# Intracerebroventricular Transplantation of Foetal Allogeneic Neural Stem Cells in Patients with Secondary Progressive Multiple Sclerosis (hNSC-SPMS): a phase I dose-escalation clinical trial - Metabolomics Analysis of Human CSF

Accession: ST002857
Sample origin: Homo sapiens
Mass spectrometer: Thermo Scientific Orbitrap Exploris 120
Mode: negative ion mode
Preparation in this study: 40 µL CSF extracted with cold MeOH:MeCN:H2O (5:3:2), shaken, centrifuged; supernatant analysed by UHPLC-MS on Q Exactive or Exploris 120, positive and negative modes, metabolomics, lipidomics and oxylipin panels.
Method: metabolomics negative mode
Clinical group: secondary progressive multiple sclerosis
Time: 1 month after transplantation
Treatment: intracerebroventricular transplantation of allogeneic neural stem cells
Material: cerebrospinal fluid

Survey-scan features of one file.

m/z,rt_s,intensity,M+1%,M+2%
112.988,126,1.4e5,-,-
473.385,126,1.3e5,-,-
469.292,126,1.1e5,-,-
447.168,126,1.1e5,-,-
347.094,126,1.1e5,-,-
521.220,126,8.6e4,-,-
451.292,126,8.1e4,-,-
321.207,126,6.5e5,-,-
300.981,127,1.1e6,-,-
136.863,127,1.0e6,-,-
357.014,127,9.2e5,-,-
78.919,127,6.2e5,-,-
427.033,127,1.3e6,-,-
123.902,127,1.1e6,-,-
301.006,127,1.1e6,-,-
387.097,127,8.3e5,-,-
150.009,127,8.0e5,-,-
125.900,127,6.6e5,-,-
151.006,127,5.6e5,-,-
454.274,127,5.4e5,-,-
379.216,127,1.4e6,-,-
545.264,127,8.5e5,-,-
375.079,127,1.3e6,-,-
361.063,127,9.9e5,-,-
212.075,127,9.1e5,-,-
286.065,127,8.8e5,-,-
167.020,127,7.7e5,-,-
167.837,127,6.4e5,-,-
316.057,128,7.3e5,-,-
169.834,128,5.7e5,-,-
473.218,128,9.2e5,-,-
846.623,128,4.3e5,66,-
147.947,128,3.1e5,-,-
180.067,128,2.7e5,-,-
263.060,128,1.1e6,-,-
245.845,128,3.2e5,-,-
462.116,128,2.2e5,-,-
191.108,128,2.2e5,-,-
182.955,128,2.2e5,-,-
335.117,128,2.1e5,-,-
383.157,128,2.1e5,-,-
171.103,128,2.0e5,-,-
359.262,128,1.6e5,-,-
313.238,128,1.5e5,-,-
818.591,128,1.3e5,-,-
352.207,128,5.8e5,-,-
203.108,128,4.4e5,-,-
329.288,128,2.9e5,-,-
465.075,128,2.4e5,-,-
357.247,128,2.3e5,-,-
744.140,128,2.1e5,46,-
160.936,128,1.5e5,-,-
149.061,128,1.5e5,-,-
438.020,128,1.3e5,-,-
357.014,129,1.3e6,16,11
501.051,129,4.6e5,-,-
871.691,129,3.2e5,-,-
313.202,129,2.8e5,-,-
412.998,129,2.3e5,-,-
282.995,129,1.9e5,-,-
115.040,129,1.6e5,-,-
371.244,129,1.3e6,-,-
169.123,129,1.3e6,-,-
419.283,129,2.6e5,-,-
171.832,129,2.0e5,-,-
147.959,129,1.5e5,-,-
166.994,129,1.5e5,-,-
374.045,129,5.2e5,-,-
367.161,129,4.0e5,-,-
467.232,129,3.9e5,-,-
411.001,129,3.7e5,-,-
463.113,129,1.6e5,-,-
277.033,130,1.1e6,-,-
168.020,130,5.7e5,-,-
366.168,130,5.1e5,-,-
169.017,130,3.9e5,-,-
336.958,130,2.6e5,-,-
224.804,130,2.3e5,-,-
66.010,130,1.6e5,-,-
138.860,130,1.5e5,-,-
611.384,130,1.4e5,-,-
301.006,130,4.7e5,-,-
207.139,130,4.4e5,-,-
534.354,130,1.4e5,-,-
174.887,130,1.3e5,-,-
398.190,130,5.1e5,-,-
241.217,130,2.0e5,-,-
411.234,130,1.2e5,-,-
253.075,130,9.0e5,-,-
463.328,130,6.8e5,-,-
527.021,130,6.4e5,-,-
239.126,130,5.7e5,-,-
443.141,130,5.2e5,-,-
614.358,130,1.9e5,-,-
421.299,130,1.6e5,-,-
445.239,131,1.3e6,-,-
446.170,131,1.0e6,-,-
421.148,131,8.9e5,25,-
456.203,131,6.1e5,-,-
503.030,131,6.0e5,-,-
383.175,131,5.7e5,21,-
443.196,131,4.4e5,-,-
429.180,131,4.4e5,-,-
565.396,131,3.5e5,-,-
745.118,131,3.2e5,70,-
506.137,131,1.7e5,-,-
745.137,131,1.4e5,-,-
221.067,131,1.3e5,-,-
452.072,131,1.3e6,-,-
435.082,131,9.8e5,-,-
375.060,131,8.3e5,-,-
444.246,131,8.0e5,16,-
357.068,131,5.9e5,-,-
411.170,131,4.9e5,-,-
379.050,131,4.8e5,-,-
391.091,131,3.3e5,-,-
454.069,131,2.8e5,-,-
317.055,131,2.5e5,-,-
588.342,131,2.2e5,-,-
503.069,131,2.1e5,-,-
150.989,131,2.1e5,-,-
418.326,131,1.8e5,-,-
301.041,131,1.6e5,-,-
505.052,131,1.4e5,-,-
269.249,131,1.2e5,-,-
448.167,131,1.2e5,-,-
581.050,131,1.3e6,-,-
335.003,131,1.3e6,-,-
347.029,131,1.2e6,-,-
302.022,131,7.0e5,-,-
337.000,131,5.8e5,-,-
587.220,131,5.4e5,-,-
282.995,131,5.4e5,-,-
426.188,131,3.6e5,-,-
316.057,131,3.4e5,-,-
743.139,131,2.9e5,-,-
255.197,131,2.8e5,-,-
361.278,131,2.4e5,-,-
433.012,131,2.2e5,-,-
545.264,131,2.0e5,-,-
212.835,131,1.7e5,-,-
112.923,131,1.5e5,-,-
391.125,131,1.4e5,-,-
277.181,131,5.4e5,-,-
445.281,131,3.3e5,-,-
405.267,131,1.4e5,-,-
526.203,131,1.0e5,-,-
509.065,132,1.2e6,29,-
495.049,132,4.3e5,-,-
409.136,132,3.3e5,-,-
353.200,132,2.8e5,-,-
701.594,132,2.4e5,-,-
387.125,132,2.1e5,-,-
797.126,132,1.3e5,-,-
227.794,132,8.8e4,-,-
421.309,132,3.9e5,-,-
669.175,132,3.9e5,-,-
253.181,132,2.5e5,-,-
655.159,132,2.2e5,-,-
466.310,132,1.3e5,-,-
119.035,132,1.1e5,-,-
112.052,132,1.0e5,-,-
71.014,132,1.0e5,-,-
217.123,132,7.5e4,-,-
161.046,132,8.9e5,-,-
375.079,132,7.7e5,16,-
431.338,132,3.9e5,28,-
315.021,132,3.5e5,-,-
256.236,132,2.9e5,-,-
507.031,132,2.1e5,-,-
441.048,132,1.9e5,-,-
535.402,132,1.9e5,-,-
94.925,132,1.8e5,-,-
401.141,132,1.6e5,-,-
847.626,132,1.4e5,-,-
171.832,132,1.3e5,-,-
121.030,132,1.1e5,-,-
859.091,132,1.1e5,-,-
481.302,132,9.4e4,-,-
327.218,132,9.6e5,23,-
313.238,132,6.5e5,31,-
269.212,132,2.9e5,-,-
391.289,132,2.5e5,-,-
617.482,132,1.7e5,-,-
423.306,132,1.2e5,-,-
149.945,132,9.6e4,-,-
417.322,133,5.0e5,-,-
253.217,133,3.6e5,-,-
135.895,133,2.7e5,-,-
521.220,133,2.1e5,-,-
451.291,133,1.8e5,-,-
593.122,133,1.8e5,-,-
447.171,133,1.6e5,-,-
509.261,133,1.6e5,-,-
372.294,133,1.5e5,-,-
450.297,133,1.5e5,-,-
435.278,133,1.2e5,-,-
611.402,133,1.2e5,-,-
656.159,133,1.1e5,-,-
939.162,133,9.0e4,-,-
